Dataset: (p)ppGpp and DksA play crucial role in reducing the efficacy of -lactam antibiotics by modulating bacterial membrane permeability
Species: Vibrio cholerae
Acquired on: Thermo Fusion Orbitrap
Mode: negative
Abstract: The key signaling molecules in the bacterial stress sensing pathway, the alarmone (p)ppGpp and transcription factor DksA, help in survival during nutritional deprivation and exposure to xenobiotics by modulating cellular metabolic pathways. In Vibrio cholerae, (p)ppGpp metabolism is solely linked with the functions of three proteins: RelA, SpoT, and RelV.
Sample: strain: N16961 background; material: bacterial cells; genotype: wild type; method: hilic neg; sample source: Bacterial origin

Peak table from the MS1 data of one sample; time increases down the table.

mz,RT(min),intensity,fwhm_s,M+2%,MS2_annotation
649.0097,7.43,3.6e5,9,-,
731.0129,7.43,2.2e5,9,-,
141.4635,7.43,1.9e5,5,-,
140.5721,7.43,1.8e5,7,-,
552.9909,7.43,1.0e5,9,-,
813.0165,7.43,1.0e5,5,-,
791.9830,7.43,9.2e4,11,-,
470.9876,7.43,9.0e4,7,-,
754.9743,7.43,8.7e4,9,-,
836.9777,7.43,8.2e4,9,-,
634.9941,7.43,8.2e4,7,-,
895.0190,7.43,5.7e4,9,-,
320.9971,7.46,6.1e5,9,-,
672.9709,7.46,1.1e5,9,-,
442.9928,7.46,9.9e4,9,-,
590.9678,7.46,9.7e4,19,-,
508.9646,7.46,9.1e4,7,-,
246.9813,7.49,1.6e5,21,-,
278.9867,7.49,9.2e4,11,-,
262.9553,7.55,6.5e4,18,-,
125.0430,7.61,7.0e4,9,-,
157.9941,7.61,6.2e4,660,-,
133.0141,7.73,6.0e4,16,-,C4H5O5-
133.0141,7.91,6.1e4,12,-,C4H5O5-
133.0141,8.08,5.5e4,23,-,C4H5O5-
111.0198,8.26,5.6e4,46,-,
145.0981,8.53,3.5e5,12,-,
133.0141,8.56,6.0e4,50,-,C4H5O5-
96.9696,8.59,1.8e5,844,-,H2O4P-
173.1043,8.62,1.0e5,12,-,
89.0242,8.62,5.6e4,25,-,
111.0198,9.03,5.8e4,30,-,
89.0242,9.47,5.9e4,37,-,
116.9723,9.62,6.1e4,12,-,
111.0198,10.33,6.1e4,184,-,
122.0246,10.39,5.6e4,280,-,
89.0242,10.48,6.1e4,92,-,
116.9723,10.62,5.7e4,62,-,
89.0242,11.48,6.2e4,36,-,
116.9723,11.60,5.7e4,12,-,
108.9018,11.89,6.1e4,241,-,
116.9723,12.10,5.5e4,37,-,
89.0242,12.16,5.7e4,21,-,
108.9018,12.31,5.7e4,19,-,
89.0242,12.40,5.8e4,9,-,
89.0242,12.93,6.1e4,43,-,
116.9723,12.99,5.6e4,11,-,
89.0242,13.58,6.3e4,30,-,
101.0242,13.70,5.6e4,307,-,C4H5O3-
89.0242,13.79,5.9e4,28,-,
122.0246,14.14,5.9e4,207,-,
89.0242,14.35,5.9e4,12,-,
108.9018,14.94,6.0e4,262,-,
75.0086,15.03,5.7e4,25,-,
101.0242,15.93,5.8e4,122,-,C4H5O3-
98.0246,16.55,5.6e4,25,-,
121.0293,16.76,6.9e4,625,-,
111.0198,17.23,6.6e4,440,-,
217.0031,17.32,1.3e5,660,-,
116.9723,17.67,5.6e4,19,-,
101.0242,17.96,6.8e4,120,-,
122.0246,17.96,5.7e4,67,-,
101.0242,18.05,6.0e4,25,-,
75.0086,18.11,7.9e4,231,-,
101.0242,18.88,6.4e4,82,-,
122.0246,18.94,6.0e4,90,-,
89.0242,19.11,6.8e4,326,-,
265.1481,19.38,6.8e4,9,-,
297.1532,19.41,3.0e5,9,5,C16H25O3S-
311.1688,19.44,1.0e6,7,4,C17H27O3S-
325.1845,19.46,8.4e5,7,5,
339.2001,19.46,2.1e5,9,-,
279.2331,19.46,1.1e5,9,-,
134.8945,19.46,6.0e4,44,-,
255.2331,19.49,1.0e6,11,1,C16H31O2-
281.2488,19.49,2.0e5,11,-,
283.2644,19.52,8.9e5,14,2,
83.0249,19.52,6.9e4,27,-,
166.9836,19.55,1.5e5,672,-,
227.0049,19.58,1.0e5,640,-,
106.0409,19.70,6.2e4,34,-,
132.9463,20.20,1.6e5,864,-,
134.8945,20.26,9.2e4,69,-,
134.8945,20.71,7.0e4,14,-,
135.9208,21.53,6.7e4,101,-,
144.1109,21.80,6.1e4,121,-,
197.8079,21.89,1.2e5,62,-,
195.8108,21.89,1.0e5,59,-,
199.8050,21.89,5.9e4,53,-,
144.1109,22.01,6.2e4,7,-,
128.9594,22.10,5.9e4,39,-,
